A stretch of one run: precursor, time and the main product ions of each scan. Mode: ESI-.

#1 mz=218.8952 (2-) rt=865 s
57.093/66;
60.586/86;
61.987/185;
129.866/124;
130.281/96;
132.990/170;
142.898/153;
143.898/121;
154.992/132;
158.892/286;
159.894/118;
160.842/1000;
170.987/357;
172.884/105;
174.189/87;
174.990/768;
175.037/199;
178.993/436;
190.993/259;
198.983/488;
199.000/658;
201.835/272;
202.887/116

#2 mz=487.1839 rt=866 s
60.937/46;
73.040/807;
85.040/68;
173.059/90;
259.107/1000;
283.841/40;
487.184/660

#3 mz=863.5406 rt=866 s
60.933/339;
60.936/641;
86.108/329;
183.165/306;
195.834/338;
213.015/1000;
292.900/384;
702.490/794

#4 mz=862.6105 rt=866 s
89.062/229;
131.030/233;
156.817/278;
213.015/586;
219.096/1000;
241.130/241;
655.308/275;
728.366/277;
729.934/262;
817.458/242

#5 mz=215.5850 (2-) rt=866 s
125.872/1000;
126.880/76;
157.863/295;
166.992/69;
182.858/95;
194.988/148;
219.073/41

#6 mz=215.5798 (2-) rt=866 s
125.872/1000;
126.880/99;
128.995/51;
157.863/355;
166.993/73;
182.860/74;
194.988/181;
219.064/52

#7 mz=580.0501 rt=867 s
60.040/8;
60.939/17;
128.935/7;
147.030/8;
189.031/8;
367.036/83;
432.302/9;
491.040/13;
559.035/14;
560.047/18;
580.051/1000

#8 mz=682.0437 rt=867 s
115.909/41;
143.011/212;
213.015/353;
215.934/454;
220.750/42;
229.010/66;
239.011/58;
301.704/72;
389.906/45;
453.033/1000;
483.506/46;
650.057/73;
682.044/458

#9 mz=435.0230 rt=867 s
96.085/5;
106.871/5;
215.952/21;
215.979/33;
327.009/25;
347.012/21;
354.983/11;
367.020/8;
370.681/5;
374.988/10;
395.007/12;
415.013/23;
435.024/1000

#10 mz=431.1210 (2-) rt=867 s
50.918/40;
60.938/70;
143.050/72;
171.057/72;
173.058/465;
187.097/69;
199.038/732;
231.008/77;
231.075/1000;
301.705/73;
370.990/98;
390.993/122;
411.006/202

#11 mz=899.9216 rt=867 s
214.180/284;
224.270/258;
279.322/346;
702.605/380;
899.918/1000

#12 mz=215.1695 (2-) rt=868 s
125.872/1000;
126.880/83;
128.995/115;
157.863/340;
159.042/52;
166.992/182;
182.859/274;
194.988/281;
195.006/55;
197.118/41;
219.087/52;
219.111/47

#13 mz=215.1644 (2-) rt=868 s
60.940/59;
116.995/49;
125.872/1000;
126.880/86;
128.996/75;
153.128/69;
157.863/273;
159.043/65;
166.992/185;
175.001/49;
182.860/275;
194.988/347;
195.007/82;
197.119/67;
215.166/43

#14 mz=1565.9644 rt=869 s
124.807/149;
141.847/146;
208.639/151;
218.153/1000;
221.375/166;
546.589/158;
576.838/171;
740.881/167;
1034.322/194

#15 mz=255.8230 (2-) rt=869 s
219.846/1000

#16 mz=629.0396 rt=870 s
61.900/17;
71.026/15;
103.098/14;
218.925/82;
222.943/16;
609.026/17;
629.040/1000

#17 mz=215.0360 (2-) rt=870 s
60.582/46;
61.987/54;
116.995/88;
122.893/59;
125.873/1000;
126.880/87;
128.995/113;
153.128/99;
157.862/278;
159.041/84;
166.992/255;
182.860/415;
194.988/482;
195.007/83;
197.118/58;
215.033/48;
219.097/138

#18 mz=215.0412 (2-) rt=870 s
59.013/41;
60.581/42;
60.584/41;
116.996/77;
125.872/1000;
126.881/63;
128.995/146;
153.128/63;
157.863/293;
159.042/77;
166.992/270;
167.008/56;
182.860/388;
186.998/52;
194.987/535;
195.006/80;
197.119/54;
219.099/158

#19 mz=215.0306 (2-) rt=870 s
60.581/67;
78.918/51;
99.925/40;
116.995/47;
122.893/51;
125.872/1000;
126.880/64;
128.995/104;
153.129/48;
157.862/321;
159.042/77;
164.995/42;
166.993/302;
167.008/51;
182.859/441;
186.999/53;
194.988/478;
195.006/94;
197.118/52;
215.034/50;
219.099/103

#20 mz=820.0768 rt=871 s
260.999/81;
342.844/97;
430.301/75;
506.906/103;
718.260/81;
820.076/1000

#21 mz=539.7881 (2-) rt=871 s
56.113/141;
59.364/154;
60.936/287;
60.939/174;
88.357/141;
102.948/466;
103.919/195;
118.943/257;
146.938/1000;
162.933/285;
174.158/163;
174.879/302;
187.941/359;
190.928/402;
192.890/143;
218.869/289;
236.880/370;
280.870/538;
308.014/156;
352.855/277;
428.343/167;
520.029/187

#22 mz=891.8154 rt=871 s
215.753/1000;
215.779/521;
322.669/125;
461.659/136;
475.770/152;
692.927/150;
862.315/149

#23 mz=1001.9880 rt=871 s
100.086/441;
116.907/479;
145.024/446;
396.025/478;
702.941/655;
703.057/1000;
887.648/624;
991.721/532

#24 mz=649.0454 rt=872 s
96.880/13;
213.015/37;
347.014/23;
367.020/23;
387.021/17;
434.029/25;
435.022/207;
580.058/26;
629.042/25;
649.047/1000

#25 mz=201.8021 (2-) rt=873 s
159.893/281;
164.836/1000;
166.833/310;
201.802/862

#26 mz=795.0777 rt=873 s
60.936/319;
60.939/453;
101.137/269;
294.205/254;
407.048/249;
457.126/261;
485.214/272;
701.556/487;
781.011/268;
795.076/1000

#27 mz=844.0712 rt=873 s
60.933/1000;
66.999/354;
117.115/352;
534.006/391

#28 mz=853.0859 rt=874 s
104.985/167;
213.013/192;
577.282/169;
853.084/1000

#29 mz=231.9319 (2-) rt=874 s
60.937/44;
84.938/253;
85.946/87;
99.925/849;
100.933/372;
101.941/51;
113.940/122;
115.920/591;
116.928/483;
127.870/355;
128.878/64;
128.928/67;
129.936/366;
141.936/42;
142.944/337;
143.951/443;
144.923/245;
147.946/119;
157.931/103;
159.860/105;
175.941/1000;
186.934/449;
187.942/626;
218.650/51;
218.925/92

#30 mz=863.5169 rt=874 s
190.131/512;
213.015/1000;
270.898/402;
396.830/442;
428.498/553

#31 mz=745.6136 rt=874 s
60.935/1000;
69.716/312;
80.727/327;
324.833/375

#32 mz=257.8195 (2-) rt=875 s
219.846/443;
221.843/1000

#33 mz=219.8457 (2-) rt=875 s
60.940/6;
129.866/19;
143.898/9;
158.885/6;
159.893/14;
160.842/142;
160.892/6;
175.993/6;
184.876/16;
201.835/25;
201.879/8;
202.887/18;
219.846/1000

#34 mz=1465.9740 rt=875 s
166.898/529;
173.892/565;
513.961/582;
703.155/1000

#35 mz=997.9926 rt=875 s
130.977/361;
278.130/356;
287.055/378;
288.276/380;
319.655/368;
997.992/1000

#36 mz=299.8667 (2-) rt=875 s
68.995/97;
112.985/291;
187.942/61;
217.371/115;
217.396/55;
219.845/209;
221.842/431;
228.904/47;
246.870/74;
248.866/217;
260.886/111;
261.893/448;
262.882/267;
263.890/1000;
279.992/40

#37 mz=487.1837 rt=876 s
60.936/62;
73.040/747;
85.040/86;
173.058/84;
259.107/1000;
301.119/41;
301.707/64;
302.989/40;
487.184/632

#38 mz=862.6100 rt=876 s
130.051/350;
213.015/745;
219.073/1000;
219.100/837;
362.045/359

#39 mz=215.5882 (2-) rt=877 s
60.942/41;
125.873/1000;
126.881/79;
157.863/284;
159.043/41;
166.992/94;
182.859/79;
194.988/133

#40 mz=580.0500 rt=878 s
60.938/19;
104.976/8;
138.033/6;
167.858/7;
367.035/81;
478.918/8;
491.046/14;
511.055/8;
559.034/19;
560.042/21;
580.050/1000

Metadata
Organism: Danio rerio
Instrument: Thermo Q Exactive HF-X Orbitrap
Method: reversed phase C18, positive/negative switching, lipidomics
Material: muscle
Genotype: tango2 mutant
Time: 4 weeks
This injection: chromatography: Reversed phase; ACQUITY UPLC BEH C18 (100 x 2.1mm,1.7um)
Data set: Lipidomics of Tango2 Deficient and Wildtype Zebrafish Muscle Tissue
